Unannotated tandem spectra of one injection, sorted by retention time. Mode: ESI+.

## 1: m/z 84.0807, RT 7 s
|m/z|rel_int|
|:-:|:-:|
|84.049|4|
|84.055|8|
|84.080|100|
|84.084|76|

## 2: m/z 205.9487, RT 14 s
|m/z|rel_int|
|:-:|:-:|
|146.911|15|
|146.916|73|
|149.025|53|
|149.029|32|
|150.020|27|
|150.024|37|
|150.029|100|
|150.036|32|

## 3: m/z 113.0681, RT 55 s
|m/z|rel_int|
|:-:|:-:|
|54.038|24|
|56.048|24|
|56.054|24|
|57.070|24|
|69.040|76|
|72.042|24|
|84.047|24|
|84.998|24|
|113.068|100|

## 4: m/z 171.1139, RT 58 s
|m/z|rel_int|
|:-:|:-:|
|55.063|16|
|83.092|33|
|89.070|33|
|171.113|100|

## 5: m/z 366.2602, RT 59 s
|m/z|rel_int|
|:-:|:-:|
|57.041|5|
|88.108|20|
|88.114|45|
|88.119|35|
|324.191|10|
|349.265|10|
|366.258|100|
|366.264|65|

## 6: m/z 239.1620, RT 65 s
|m/z|rel_int|
|:-:|:-:|
|89.059|65|
|133.082|100|
|133.085|100|
|154.096|65|
|155.079|65|
|177.109|100|
|179.142|100|
|180.973|100|
|195.122|65|
|197.091|100|
|197.143|65|

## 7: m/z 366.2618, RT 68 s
|m/z|rel_int|
|:-:|:-:|
|84.083|7|
|88.114|100|
|88.118|50|
|349.282|14|
|366.262|86|

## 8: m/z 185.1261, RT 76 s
|m/z|rel_int|
|:-:|:-:|
|57.037|14|
|84.078|28|
|84.087|28|
|125.029|28|
|126.088|28|
|144.032|28|
|144.057|28|
|185.125|100|

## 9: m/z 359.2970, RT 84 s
|m/z|rel_int|
|:-:|:-:|
|72.080|4|
|300.229|8|
|342.094|8|
|359.294|100|
|359.302|35|

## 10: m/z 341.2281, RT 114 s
|m/z|rel_int|
|:-:|:-:|
|59.060|16|
|296.904|33|
|296.994|67|
|341.225|51|
|341.233|100|

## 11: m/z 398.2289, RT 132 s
|m/z|rel_int|
|:-:|:-:|
|59.062|5|
|149.020|26|
|149.025|21|
|233.111|10|
|398.231|100|

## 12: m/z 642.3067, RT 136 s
|m/z|rel_int|
|:-:|:-:|
|126.092|3|
|503.365|3|
|518.782|3|
|544.355|3|
|559.267|3|
|582.297|10|
|642.305|100|

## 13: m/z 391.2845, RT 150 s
|m/z|rel_int|
|:-:|:-:|
|113.132|12|
|149.015|9|
|149.020|53|
|149.023|46|
|167.028|12|
|167.033|22|
|167.037|37|
|261.148|15|
|279.157|18|
|279.164|18|
|391.284|88|
|391.289|100|

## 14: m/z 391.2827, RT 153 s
|m/z|rel_int|
|:-:|:-:|
|113.137|12|
|149.021|100|
|167.031|48|
|261.141|8|
|261.146|16|
|279.152|28|
|279.157|28|
|279.162|24|
|391.281|93|
|391.286|93|

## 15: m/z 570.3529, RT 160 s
|m/z|rel_int|
|:-:|:-:|
|553.425|8|
|570.348|100|
|570.358|80|

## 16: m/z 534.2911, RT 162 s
|m/z|rel_int|
|:-:|:-:|
|221.149|5|
|313.930|5|
|393.178|5|
|419.181|5|
|474.177|5|
|475.212|5|
|476.309|5|
|476.380|5|
|478.263|11|
|489.957|5|
|490.130|5|
|493.128|5|
|534.289|100|
|534.295|61|

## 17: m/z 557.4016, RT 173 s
|m/z|rel_int|
|:-:|:-:|
|498.330|15|
|498.343|36|
|498.349|18|
|499.324|18|
|499.334|70|
|499.343|92|
|499.356|65|
|526.294|12|
|527.303|12|
|557.394|51|
|557.401|100|

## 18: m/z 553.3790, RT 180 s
|m/z|rel_int|
|:-:|:-:|
|59.058|8|
|59.067|8|
|521.334|8|
|531.399|8|
|535.337|8|
|553.378|100|
|553.385|92|

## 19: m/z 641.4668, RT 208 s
|m/z|rel_int|
|:-:|:-:|
|59.062|14|
|537.195|14|
|583.391|35|
|583.405|42|
|583.422|42|
|641.463|72|
|641.470|100|

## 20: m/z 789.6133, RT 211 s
|m/z|rel_int|
|:-:|:-:|
|88.119|7|
|357.331|7|
|488.233|7|
|626.380|7|
|662.397|7|
|662.917|7|
|665.853|7|
|667.221|7|
|669.116|7|
|685.160|7|
|696.438|7|
|706.486|7|
|727.410|7|
|727.848|7|
|772.583|14|
|789.602|79|
|789.610|100|
|789.618|93|

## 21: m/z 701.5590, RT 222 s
|m/z|rel_int|
|:-:|:-:|
|155.174|5|
|295.071|5|
|639.875|5|
|639.914|5|
|640.047|5|
|701.555|72|
|701.563|100|

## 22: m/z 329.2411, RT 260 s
|m/z|rel_int|
|:-:|:-:|
|98.987|14|
|174.987|17|
|174.994|11|
|176.987|11|
|250.997|9|
|252.989|14|
|252.996|31|
|253.002|11|
|329.238|100|
|329.243|74|

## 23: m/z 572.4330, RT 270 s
|m/z|rel_int|
|:-:|:-:|
|98.096|5|
|555.414|9|
|563.917|9|
|563.931|14|
|564.424|9|
|572.431|81|
|572.438|100|

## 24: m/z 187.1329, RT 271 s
|m/z|rel_int|
|:-:|:-:|
|60.082|7|
|67.052|7|
|69.070|7|
|88.021|29|
|88.034|7|
|98.962|7|
|104.996|7|
|105.048|7|
|125.016|7|
|125.025|7|
|127.075|7|
|127.954|7|
|169.960|14|
|187.129|100|
|187.135|43|

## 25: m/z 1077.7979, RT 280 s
|m/z|rel_int|
|:-:|:-:|
|262.788|7|
|393.001|7|
|974.767|7|
|974.926|7|
|985.099|7|
|1077.798|94|
|1077.807|100|

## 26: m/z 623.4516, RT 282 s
|m/z|rel_int|
|:-:|:-:|
|59.062|5|
|59.066|5|
|457.854|2|
|489.335|2|
|614.969|5|
|621.503|8|
|623.445|100|
|623.452|69|

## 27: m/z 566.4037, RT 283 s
|m/z|rel_int|
|:-:|:-:|
|184.081|8|
|549.355|8|
|557.875|8|
|564.616|8|
|564.731|8|
|566.404|100|

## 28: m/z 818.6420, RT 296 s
|m/z|rel_int|
|:-:|:-:|
|698.834|4|
|698.890|4|
|701.877|4|
|712.944|4|
|728.885|4|
|745.611|4|
|818.631|57|
|818.640|100|
|818.652|74|

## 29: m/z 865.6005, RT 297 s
|m/z|rel_int|
|:-:|:-:|
|699.992|5|
|772.641|5|
|781.069|5|
|781.546|5|
|794.516|5|
|803.658|5|
|803.866|5|
|865.602|100|

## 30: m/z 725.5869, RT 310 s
|m/z|rel_int|
|:-:|:-:|
|725.352|11|
|725.390|11|
|725.470|11|
|725.504|38|
|725.512|38|
|725.527|65|
|725.546|27|
|725.565|44|
|725.576|77|
|725.595|100|
|725.603|55|
|725.618|49|
|725.888|11|
|726.003|16|
|726.018|16|
|726.029|16|
|726.045|22|

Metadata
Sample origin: Homo sapiens
Preparation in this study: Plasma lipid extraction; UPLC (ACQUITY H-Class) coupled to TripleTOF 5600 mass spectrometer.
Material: plasma
Data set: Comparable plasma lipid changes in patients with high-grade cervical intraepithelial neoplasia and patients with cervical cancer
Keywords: Cervical cancer, Lipid metabolism
